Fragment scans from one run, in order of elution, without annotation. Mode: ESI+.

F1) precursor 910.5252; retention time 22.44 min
169.134 (90), 229.155 (99), 316.128 (19), 373.150 (26), 425.278 (100), 426.278 (17), 427.274 (18), 458.239 (53), 486.238 (85), 487.239 (24), 583.290 (23), 654.358 (29), 682.356 (52), 683.357 (26)

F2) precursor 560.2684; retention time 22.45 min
132.082 (6), 159.092 (100), 160.094 (8), 167.083 (15), 170.058 (5), 187.085 (21), 215.084 (5), 243.080 (9), 273.164 (5), 301.155 (24), 302.158 (6), 303.162 (6), 318.182 (9), 429.157 (9)

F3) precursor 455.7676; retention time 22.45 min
120.081 (18), 129.055 (6), 169.134 (37), 197.130 (6), 229.154 (100), 230.160 (18), 231.113 (21), 259.109 (6), 316.128 (13), 325.191 (8), 339.231 (8), 346.109 (6), 373.146 (25), 396.266 (7)

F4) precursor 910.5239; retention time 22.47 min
169.134 (91), 170.136 (21), 197.129 (14), 229.154 (100), 425.275 (76), 426.276 (32), 458.242 (29), 486.236 (78), 487.240 (25), 584.285 (15), 654.360 (28), 655.365 (14), 682.356 (40), 683.365 (14)

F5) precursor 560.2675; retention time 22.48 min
130.068 (12), 132.079 (15), 132.100 (10), 159.092 (100), 160.094 (18), 167.080 (13), 187.088 (14), 188.088 (11), 215.087 (12), 243.132 (11), 257.117 (11), 301.153 (27), 302.155 (10), 318.177 (11)

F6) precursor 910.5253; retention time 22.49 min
169.133 (87), 226.953 (22), 229.155 (92), 230.157 (15), 257.124 (15), 425.277 (72), 458.239 (22), 459.241 (20), 486.236 (100), 487.240 (19), 488.243 (16), 583.287 (20), 682.349 (37), 683.358 (32)

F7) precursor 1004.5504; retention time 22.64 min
91.055 (8), 203.104 (7), 204.102 (7), 265.113 (7), 283.129 (81), 284.131 (12), 295.108 (15), 296.114 (7), 396.153 (11), 414.167 (100), 415.171 (14), 513.239 (19), 514.238 (10), 520.245 (7)

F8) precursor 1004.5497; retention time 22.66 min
120.081 (6), 136.075 (13), 283.129 (83), 284.132 (15), 295.110 (15), 394.189 (11), 396.164 (9), 414.172 (100), 415.170 (26), 416.169 (15), 513.237 (49), 514.238 (10), 515.236 (7), 701.303 (7)

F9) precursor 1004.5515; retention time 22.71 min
136.076 (9), 215.135 (9), 268.119 (7), 283.128 (100), 284.131 (20), 296.110 (9), 343.201 (11), 396.156 (11), 414.168 (77), 415.171 (35), 416.170 (7), 417.182 (8), 513.235 (13), 514.230 (13)

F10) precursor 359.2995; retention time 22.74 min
66.885 (8), 97.070 (9), 102.055 (8), 111.080 (9), 115.045 (8), 115.086 (100), 116.071 (34), 121.098 (8), 122.102 (8), 133.093 (21), 141.067 (13), 147.082 (9), 264.269 (8), 324.242 (12)

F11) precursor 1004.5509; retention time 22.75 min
136.077 (15), 272.135 (7), 283.129 (100), 284.132 (14), 295.111 (28), 396.155 (13), 397.168 (7), 414.170 (95), 415.174 (19), 416.162 (9), 417.177 (7), 513.238 (26), 514.235 (8), 515.240 (11)

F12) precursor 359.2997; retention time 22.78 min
97.102 (9), 98.062 (7), 107.090 (5), 111.076 (7), 113.070 (13), 115.087 (100), 116.071 (42), 133.099 (17), 135.115 (9), 141.067 (10), 158.083 (5), 191.178 (6), 324.256 (9), 343.267 (6)

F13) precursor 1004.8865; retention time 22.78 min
136.077 (18), 242.928 (8), 283.130 (97), 284.131 (21), 295.110 (11), 296.115 (9), 396.157 (9), 398.174 (13), 414.171 (100), 415.170 (25), 416.172 (11), 513.237 (29), 514.241 (12), 701.304 (16)

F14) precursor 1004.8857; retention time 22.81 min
136.075 (30), 137.075 (7), 267.114 (17), 283.128 (100), 284.135 (21), 295.111 (22), 296.117 (11), 343.191 (11), 397.158 (11), 414.169 (85), 415.173 (14), 416.173 (12), 514.244 (8), 701.303 (14)

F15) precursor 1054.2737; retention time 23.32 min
147.076 (7), 202.246 (6), 226.951 (7), 229.160 (9), 244.089 (6), 340.165 (6), 358.173 (100), 359.136 (5), 359.175 (23), 360.170 (6), 471.254 (16), 472.247 (6), 532.152 (6), 1008.709 (8)

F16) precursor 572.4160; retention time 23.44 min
129.102 (100), 129.134 (6), 130.106 (8), 141.104 (9), 171.114 (6), 186.124 (20), 198.130 (7), 216.138 (8), 288.153 (9), 305.183 (24), 310.272 (8), 483.355 (10), 484.359 (14), 554.410 (7)

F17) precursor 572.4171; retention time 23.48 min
120.089 (5), 129.102 (100), 143.088 (5), 171.112 (7), 186.120 (10), 287.170 (8), 305.181 (11), 306.184 (11), 362.199 (7), 465.340 (12), 466.338 (6), 483.352 (13), 484.366 (7), 555.372 (6)

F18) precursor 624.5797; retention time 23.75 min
135.012 (3), 147.043 (3), 173.131 (3), 184.072 (6), 200.145 (3), 219.112 (5), 267.130 (4), 310.270 (48), 311.272 (14), 336.267 (3), 337.105 (13), 337.236 (5), 337.282 (100), 338.287 (22)

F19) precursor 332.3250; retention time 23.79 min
97.013 (3), 102.091 (15), 110.070 (3), 116.105 (3), 133.104 (3), 146.116 (3), 176.133 (3), 196.207 (3), 226.254 (7), 237.037 (3), 270.280 (100), 271.282 (31), 314.308 (5), 315.304 (5)

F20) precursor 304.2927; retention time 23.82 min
104.070 (3), 105.903 (2), 118.085 (13), 122.081 (4), 130.096 (2), 153.003 (2), 162.913 (2), 167.070 (3), 241.217 (3), 248.118 (2), 256.263 (100), 257.267 (31), 268.256 (4), 286.270 (4)

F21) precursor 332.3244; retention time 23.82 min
102.091 (14), 103.094 (2), 109.121 (2), 132.101 (3), 146.116 (6), 226.255 (7), 242.244 (3), 244.260 (3), 252.263 (3), 270.279 (100), 271.282 (25), 272.282 (4), 314.304 (7)

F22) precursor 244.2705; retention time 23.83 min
91.057 (6), 120.083 (6), 127.006 (6), 127.053 (6), 129.105 (6), 130.082 (7), 132.957 (6), 152.057 (6), 200.242 (6), 214.921 (6), 226.254 (100), 227.257 (19), 235.912 (6), 242.235 (6)

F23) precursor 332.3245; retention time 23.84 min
102.092 (14), 132.102 (2), 150.112 (4), 226.251 (5), 270.280 (100), 271.281 (20), 314.305 (8), 315.309 (3), 316.317 (2)

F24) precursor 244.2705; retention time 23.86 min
87.111 (6), 100.075 (6), 105.072 (6), 118.001 (6), 120.092 (6), 121.116 (9), 127.091 (6), 127.133 (6), 133.975 (6), 159.069 (10), 163.993 (6), 185.882 (6), 226.253 (100), 227.257 (26)

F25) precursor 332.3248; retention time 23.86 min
102.091 (17), 132.102 (2), 146.118 (3), 150.112 (3), 171.101 (2), 226.254 (5), 227.257 (3), 244.266 (3), 270.280 (100), 271.285 (19), 272.285 (3), 314.305 (8), 315.308 (5)

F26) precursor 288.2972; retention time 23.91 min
100.077 (24), 102.093 (61), 106.086 (100), 107.093 (17), 118.087 (11), 156.071 (12), 181.980 (11), 226.256 (28), 227.259 (14), 244.262 (29), 268.264 (37), 269.266 (24), 270.279 (83), 286.276 (14)

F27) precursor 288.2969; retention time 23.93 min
100.074 (18), 101.081 (10), 102.092 (31), 104.068 (10), 104.984 (10), 106.085 (100), 107.091 (10), 226.255 (32), 243.248 (10), 244.265 (12), 268.262 (22), 269.265 (14), 270.279 (52), 271.285 (16)

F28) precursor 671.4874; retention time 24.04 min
120.083 (12), 129.102 (51), 169.099 (10), 186.124 (100), 243.140 (22), 281.209 (9), 294.283 (13), 404.263 (16), 435.335 (12), 453.340 (33), 454.342 (13), 548.413 (12), 549.422 (12), 566.431 (20)

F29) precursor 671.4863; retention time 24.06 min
115.056 (9), 129.103 (95), 136.074 (10), 186.124 (100), 187.125 (15), 243.148 (13), 268.223 (10), 347.230 (11), 404.250 (12), 435.332 (12), 453.343 (39), 538.429 (25), 566.427 (42), 567.431 (25)

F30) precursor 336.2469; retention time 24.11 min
106.049 (15), 109.100 (15), 129.102 (100), 130.103 (12), 168.115 (11), 186.122 (39), 197.167 (11), 211.207 (27), 219.132 (10), 243.147 (20), 271.178 (11), 281.196 (18), 299.206 (14), 328.235 (11)

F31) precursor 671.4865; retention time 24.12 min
129.103 (63), 130.105 (9), 186.124 (100), 243.146 (6), 299.205 (7), 347.228 (7), 404.249 (6), 435.335 (8), 453.343 (26), 454.353 (5), 538.428 (7), 548.417 (9), 566.425 (24), 567.429 (8)

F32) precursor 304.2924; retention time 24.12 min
102.053 (4), 113.060 (4), 118.088 (18), 125.095 (4), 147.905 (5), 178.922 (4), 192.160 (4), 215.035 (3), 227.877 (3), 238.072 (5), 242.256 (6), 256.263 (100), 257.264 (17), 258.271 (7)

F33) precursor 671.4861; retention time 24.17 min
129.103 (63), 130.107 (7), 186.124 (100), 187.127 (10), 197.163 (10), 299.211 (8), 404.251 (14), 435.337 (7), 453.343 (22), 454.349 (15), 548.415 (15), 566.426 (35), 567.433 (16), 653.453 (8)

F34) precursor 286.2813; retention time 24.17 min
100.076 (61), 101.081 (4), 102.093 (4), 104.072 (4), 106.084 (7), 118.089 (5), 130.089 (4), 153.999 (5), 169.011 (4), 227.226 (4), 263.152 (5), 268.188 (5), 268.264 (100), 269.265 (23)

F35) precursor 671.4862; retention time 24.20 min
129.102 (100), 186.124 (89), 237.089 (10), 243.145 (16), 347.225 (10), 397.303 (10), 404.250 (18), 405.252 (18), 435.330 (11), 453.344 (24), 454.343 (10), 540.444 (9), 566.430 (22), 567.429 (17)

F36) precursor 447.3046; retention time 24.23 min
112.037 (69), 121.102 (79), 130.053 (86), 158.057 (79), 174.091 (83), 175.116 (90), 184.080 (100), 219.133 (72), 222.978 (72), 226.116 (76), 251.124 (72), 270.102 (72), 287.252 (76), 422.743 (90)

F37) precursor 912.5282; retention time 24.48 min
243.134 (38), 244.134 (10), 261.146 (100), 262.147 (17), 263.148 (5), 348.191 (8), 356.217 (7), 374.227 (35), 375.232 (9), 487.316 (12), 518.299 (18), 616.357 (15), 631.385 (9), 788.431 (9)

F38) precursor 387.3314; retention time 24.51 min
96.086 (5), 97.075 (8), 113.070 (12), 115.086 (100), 116.071 (36), 119.089 (5), 135.118 (5), 141.064 (12), 199.103 (5), 217.019 (5), 219.205 (8), 228.135 (5), 253.210 (5), 352.282 (14)

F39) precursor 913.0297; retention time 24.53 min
226.944 (9), 243.134 (60), 244.140 (13), 261.144 (100), 262.148 (13), 277.150 (9), 357.215 (24), 374.229 (56), 375.226 (14), 487.319 (30), 518.299 (9), 616.353 (18), 632.384 (10), 796.359 (9)

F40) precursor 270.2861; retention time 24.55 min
88.075 (41), 102.093 (100), 110.072 (39), 110.105 (45), 111.117 (43), 116.050 (37), 123.079 (37), 128.980 (45), 157.069 (55), 161.033 (39), 168.172 (41), 178.991 (47), 228.270 (49), 254.283 (49)

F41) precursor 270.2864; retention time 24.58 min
100.075 (85), 102.089 (74), 105.044 (85), 116.951 (74), 119.091 (85), 120.076 (93), 123.060 (81), 123.097 (96), 124.984 (81), 151.073 (85), 165.133 (78), 204.068 (100), 221.929 (78), 254.287 (81)

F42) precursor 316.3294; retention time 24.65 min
96.082 (6), 97.102 (6), 102.089 (11), 106.087 (100), 107.088 (7), 110.072 (6), 121.026 (6), 149.059 (7), 188.062 (8), 196.113 (6), 212.245 (6), 268.243 (6), 298.309 (14), 301.731 (6)

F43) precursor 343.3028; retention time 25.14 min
95.084 (5), 102.092 (5), 110.103 (5), 123.117 (5), 165.174 (5), 178.099 (5), 183.173 (18), 199.190 (5), 226.131 (7), 240.233 (100), 241.236 (27), 242.235 (5), 254.056 (5), 296.299 (7)

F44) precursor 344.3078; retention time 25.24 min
95.087 (5), 109.103 (5), 165.161 (4), 183.175 (20), 184.175 (4), 240.098 (2), 240.232 (100), 240.296 (2), 241.235 (28), 242.240 (4), 296.296 (5)

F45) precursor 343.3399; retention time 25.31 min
88.075 (6), 105.035 (6), 109.100 (9), 123.115 (6), 126.091 (6), 133.065 (8), 165.161 (11), 183.172 (18), 211.215 (7), 240.232 (100), 241.233 (21), 295.974 (6), 296.295 (77), 297.295 (10)

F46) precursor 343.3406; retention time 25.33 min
101.060 (6), 109.101 (12), 156.895 (8), 184.180 (8), 239.181 (7), 240.233 (79), 241.232 (25), 254.015 (7), 256.255 (12), 266.280 (8), 296.293 (100), 297.227 (7), 297.302 (29), 327.309 (12)

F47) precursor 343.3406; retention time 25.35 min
96.092 (12), 101.062 (13), 105.107 (7), 109.101 (11), 194.011 (7), 240.232 (31), 270.277 (10), 276.878 (7), 279.089 (7), 296.295 (100), 297.297 (50), 298.304 (13), 326.303 (12), 327.308 (16)

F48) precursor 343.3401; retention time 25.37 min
88.077 (5), 93.072 (5), 105.103 (9), 169.143 (4), 211.208 (10), 226.256 (4), 240.233 (12), 241.235 (6), 251.058 (4), 296.295 (100), 297.298 (27), 298.304 (8), 308.293 (7), 326.307 (13)

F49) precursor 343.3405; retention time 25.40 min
88.077 (12), 97.106 (6), 101.062 (5), 105.035 (5), 109.101 (8), 165.803 (5), 240.229 (13), 296.296 (100), 297.298 (26), 298.302 (10), 326.303 (10), 327.312 (5), 332.092 (6), 337.143 (7)

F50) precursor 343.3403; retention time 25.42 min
97.100 (6), 163.078 (10), 207.052 (6), 211.236 (6), 226.095 (6), 239.238 (9), 240.233 (12), 256.262 (6), 282.307 (6), 296.295 (100), 297.297 (33), 298.296 (10), 298.332 (7), 327.316 (10)

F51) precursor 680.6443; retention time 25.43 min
204.136 (2), 220.203 (2), 317.120 (2), 338.301 (34), 339.302 (9), 341.312 (4), 364.299 (3), 365.140 (8), 365.314 (100), 366.134 (3), 366.194 (2), 366.315 (29), 366.690 (2), 367.323 (3)

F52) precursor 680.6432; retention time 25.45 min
90.030 (3), 155.087 (3), 172.114 (3), 338.303 (31), 339.302 (8), 340.303 (3), 365.134 (6), 365.170 (4), 365.315 (100), 366.138 (4), 366.316 (23), 367.320 (5), 388.128 (4), 484.889 (3)

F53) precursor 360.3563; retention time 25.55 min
90.978 (4), 102.091 (11), 145.028 (5), 150.115 (7), 151.112 (7), 165.092 (4), 172.098 (5), 227.078 (9), 254.287 (13), 272.301 (6), 298.311 (100), 299.313 (24), 342.330 (5), 343.341 (5)

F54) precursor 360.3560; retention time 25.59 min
88.077 (2), 102.091 (17), 108.042 (2), 111.042 (2), 132.103 (5), 186.180 (2), 227.088 (3), 227.115 (2), 254.286 (4), 298.310 (100), 299.313 (18), 315.685 (3), 325.258 (2), 342.335 (10)

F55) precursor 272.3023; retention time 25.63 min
95.089 (9), 97.102 (8), 144.043 (7), 146.918 (8), 171.116 (8), 173.051 (8), 204.153 (8), 211.146 (7), 212.248 (8), 228.276 (7), 254.286 (100), 255.290 (35), 270.203 (8), 270.283 (7)

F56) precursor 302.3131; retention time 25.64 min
91.055 (50), 95.086 (33), 98.106 (7), 100.076 (12), 109.101 (27), 110.108 (7), 156.178 (7), 212.237 (100), 240.265 (11), 254.285 (79), 255.288 (20), 266.284 (12), 284.294 (43), 285.298 (11)

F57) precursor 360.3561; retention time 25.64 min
95.085 (3), 110.073 (4), 121.091 (3), 128.960 (3), 129.098 (3), 215.058 (3), 225.065 (3), 254.285 (8), 270.282 (5), 272.297 (4), 298.309 (100), 299.314 (14), 302.104 (3), 342.337 (9)

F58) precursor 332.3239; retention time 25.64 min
104.074 (8), 118.086 (19), 119.089 (10), 122.077 (10), 128.953 (7), 161.008 (6), 173.140 (7), 180.078 (6), 261.841 (7), 284.296 (100), 285.300 (15), 314.300 (7), 315.313 (7), 332.320 (11)

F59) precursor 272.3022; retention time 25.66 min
95.085 (7), 109.065 (9), 109.098 (9), 157.099 (8), 183.124 (8), 184.883 (9), 185.085 (7), 187.136 (7), 198.108 (7), 239.092 (8), 242.997 (8), 254.190 (8), 254.283 (100), 255.287 (39)

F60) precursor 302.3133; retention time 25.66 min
91.055 (36), 92.057 (7), 95.084 (9), 97.101 (9), 121.102 (7), 212.236 (96), 213.239 (27), 240.267 (14), 248.150 (7), 254.284 (100), 255.286 (20), 266.282 (9), 284.295 (24), 285.296 (17)

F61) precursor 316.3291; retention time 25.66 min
92.861 (10), 102.091 (45), 103.093 (12), 105.035 (11), 106.087 (87), 148.021 (15), 182.195 (10), 254.282 (15), 272.297 (28), 272.988 (10), 296.297 (23), 298.309 (100), 299.319 (28), 314.215 (14)

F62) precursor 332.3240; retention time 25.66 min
88.074 (3), 104.072 (6), 118.086 (22), 120.090 (4), 122.081 (6), 159.079 (4), 177.987 (4), 269.242 (4), 270.290 (5), 284.296 (100), 285.019 (4), 285.296 (28), 314.310 (6), 315.314 (5)

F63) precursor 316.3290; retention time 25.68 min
88.075 (20), 100.075 (15), 102.091 (36), 106.087 (100), 149.060 (31), 254.284 (77), 272.294 (29), 273.299 (31), 279.288 (16), 296.296 (45), 297.292 (23), 298.309 (71), 299.314 (33), 300.308 (17)

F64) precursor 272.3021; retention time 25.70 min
72.066 (20), 101.979 (26), 107.085 (25), 119.033 (21), 127.149 (21), 128.969 (22), 169.073 (24), 184.070 (20), 184.987 (24), 228.270 (27), 240.126 (21), 245.258 (21), 254.155 (20), 254.284 (100)

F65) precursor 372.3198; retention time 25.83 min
85.029 (5), 95.086 (9), 103.024 (5), 112.090 (7), 119.083 (5), 121.102 (4), 137.932 (5), 144.099 (11), 148.041 (5), 171.114 (5), 211.207 (5), 282.278 (100), 283.281 (26), 294.324 (5)

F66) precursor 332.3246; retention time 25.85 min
118.086 (11), 122.081 (8), 252.268 (2), 270.279 (3), 284.294 (100), 285.298 (16), 314.308 (6), 315.310 (2)

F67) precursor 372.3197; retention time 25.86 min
109.100 (4), 120.085 (5), 122.067 (4), 123.115 (4), 127.079 (4), 129.102 (4), 134.104 (4), 144.102 (15), 162.110 (4), 215.131 (4), 282.278 (100), 282.336 (4), 283.283 (29), 289.010 (5)

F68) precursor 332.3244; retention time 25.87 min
89.078 (3), 107.091 (2), 118.087 (10), 122.081 (7), 252.268 (3), 269.243 (3), 270.276 (5), 282.243 (2), 284.295 (100), 285.297 (21), 286.299 (5), 314.307 (5)

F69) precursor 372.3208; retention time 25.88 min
75.940 (4), 110.068 (4), 123.118 (4), 144.103 (5), 157.066 (4), 163.111 (4), 250.244 (4), 267.283 (4), 282.278 (100), 283.240 (5), 283.283 (27), 284.282 (13), 313.239 (5), 319.074 (4)

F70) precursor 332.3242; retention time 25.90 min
95.085 (4), 100.077 (4), 105.031 (5), 118.059 (5), 118.085 (22), 122.081 (17), 164.075 (5), 166.085 (6), 208.896 (5), 214.866 (5), 240.271 (5), 284.295 (100), 285.299 (25), 314.306 (11)

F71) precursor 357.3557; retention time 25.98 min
99.061 (5), 119.115 (5), 137.076 (5), 157.102 (5), 178.038 (5), 190.066 (5), 191.012 (5), 224.233 (5), 251.998 (5), 261.108 (5), 282.279 (100), 283.280 (24), 284.286 (8), 296.293 (14)

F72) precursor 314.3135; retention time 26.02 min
97.020 (6), 100.077 (40), 101.079 (6), 104.070 (7), 105.037 (5), 106.086 (7), 107.085 (5), 118.087 (13), 281.059 (5), 295.307 (5), 296.295 (100), 297.302 (24), 298.312 (8), 299.315 (5)

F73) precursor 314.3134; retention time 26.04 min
86.066 (3), 100.077 (31), 102.084 (3), 106.065 (3), 106.086 (4), 118.037 (3), 118.086 (8), 152.066 (3), 168.990 (3), 254.283 (3), 270.272 (3), 296.296 (100), 297.297 (34), 298.298 (3)

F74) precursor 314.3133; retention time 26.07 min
100.076 (36), 101.079 (5), 104.071 (5), 105.035 (3), 106.086 (4), 109.103 (3), 118.085 (8), 149.060 (7), 185.107 (3), 254.287 (3), 261.947 (3), 282.286 (6), 296.295 (100), 297.299 (28)

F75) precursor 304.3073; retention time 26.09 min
91.055 (51), 91.078 (6), 92.061 (10), 99.047 (4), 113.059 (8), 136.114 (5), 146.971 (5), 172.012 (5), 202.054 (4), 212.238 (100), 213.241 (25), 228.887 (4), 256.171 (4), 263.075 (5)

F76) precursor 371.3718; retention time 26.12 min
102.092 (5), 119.085 (5), 123.124 (5), 129.092 (28), 156.079 (4), 187.068 (5), 202.155 (5), 213.072 (4), 220.108 (4), 241.131 (5), 270.287 (6), 282.279 (100), 283.283 (25), 304.132 (5)

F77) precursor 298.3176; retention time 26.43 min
95.083 (28), 102.088 (100), 105.072 (39), 113.073 (34), 130.041 (30), 137.060 (30), 158.002 (34), 158.996 (30), 181.096 (33), 187.019 (31), 210.973 (36), 223.085 (30), 253.990 (31), 267.004 (30)

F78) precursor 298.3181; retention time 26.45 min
102.092 (83), 107.052 (45), 145.097 (51), 152.997 (57), 254.284 (36), 255.281 (45), 256.297 (74), 264.014 (43), 265.025 (100), 283.030 (34)

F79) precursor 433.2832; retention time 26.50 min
116.015 (38), 117.018 (10), 119.085 (14), 130.048 (10), 144.009 (11), 162.024 (28), 226.252 (24), 267.218 (11), 268.225 (9), 284.242 (100), 285.248 (15), 330.245 (11), 370.247 (16), 431.266 (12)

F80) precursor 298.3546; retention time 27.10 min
96.957 (12), 113.984 (11), 120.057 (10), 135.086 (12), 142.997 (10), 147.116 (10), 158.191 (100), 185.212 (12), 186.220 (94), 189.994 (10), 198.089 (11), 200.038 (10), 289.024 (14), 296.312 (11)

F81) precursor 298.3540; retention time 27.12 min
136.093 (9), 156.175 (21), 158.191 (100), 159.193 (15), 184.202 (24), 186.221 (76), 187.226 (14), 193.977 (9), 201.125 (9), 287.748 (10)

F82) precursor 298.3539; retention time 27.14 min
94.885 (5), 95.085 (5), 151.068 (8), 154.199 (7), 156.175 (6), 157.183 (6), 158.192 (100), 158.926 (5), 166.916 (5), 172.035 (5), 180.981 (7), 184.206 (14), 186.222 (100), 187.227 (14)

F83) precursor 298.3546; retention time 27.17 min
74.014 (8), 94.072 (9), 147.012 (9), 153.147 (8), 156.177 (9), 158.190 (58), 159.089 (7), 159.193 (13), 184.206 (14), 186.223 (100), 187.220 (13), 199.134 (7), 214.097 (8), 217.761 (7)

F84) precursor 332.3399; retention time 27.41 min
91.054 (31), 117.074 (7), 119.086 (15), 120.087 (7), 131.923 (7), 145.095 (6), 168.869 (6), 240.191 (6), 240.269 (100), 241.273 (11), 256.964 (7), 282.313 (7), 330.324 (10), 332.335 (24)

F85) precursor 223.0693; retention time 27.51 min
151.027 (22), 162.969 (13), 169.030 (27), 178.973 (14), 181.980 (12), 191.001 (98), 192.006 (21), 194.997 (22), 196.975 (29), 207.033 (51), 209.013 (100), 210.010 (34), 211.008 (21), 214.986 (18)

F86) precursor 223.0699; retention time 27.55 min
126.966 (8), 133.011 (11), 145.047 (8), 178.963 (8), 180.988 (8), 191.001 (65), 192.002 (14), 192.996 (14), 194.999 (10), 196.974 (12), 207.032 (25), 208.030 (13), 209.012 (100), 210.011 (27)

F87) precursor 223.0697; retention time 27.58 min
97.958 (8), 133.015 (11), 151.022 (21), 169.032 (12), 191.002 (100), 191.028 (8), 192.003 (14), 192.998 (13), 196.975 (10), 207.032 (35), 208.030 (9), 209.011 (96), 210.014 (32), 211.017 (11)

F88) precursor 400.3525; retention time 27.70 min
85.028 (14), 123.117 (13), 144.101 (64), 145.105 (18), 162.112 (13), 163.111 (14), 257.250 (12), 275.259 (10), 284.258 (11), 310.311 (100), 311.316 (27), 341.270 (33), 342.270 (19), 380.345 (12)

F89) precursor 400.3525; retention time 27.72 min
95.084 (9), 98.978 (6), 109.103 (8), 130.096 (6), 144.101 (29), 239.234 (7), 257.249 (7), 284.256 (9), 297.303 (6), 298.307 (9), 310.309 (100), 311.312 (21), 312.314 (6), 341.268 (7)

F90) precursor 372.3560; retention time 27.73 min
107.072 (4), 109.100 (5), 123.117 (4), 180.075 (4), 211.085 (4), 241.116 (4), 268.263 (29), 269.267 (6), 270.282 (7), 271.276 (5), 283.262 (100), 284.266 (21), 285.079 (4), 360.341 (5)

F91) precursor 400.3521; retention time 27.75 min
100.075 (3), 127.057 (3), 129.091 (8), 141.062 (4), 144.102 (10), 145.104 (5), 285.039 (3), 296.293 (5), 298.313 (4), 309.197 (4), 310.310 (100), 311.315 (37), 312.320 (5), 341.269 (7)

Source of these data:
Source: Homo sapiens
Acquired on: maXis
Method: maXis instrument, HPLC
Material: sputum
Clinical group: cystic fibrosis
Data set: CF sputum HPLC CF v non-CF maxis
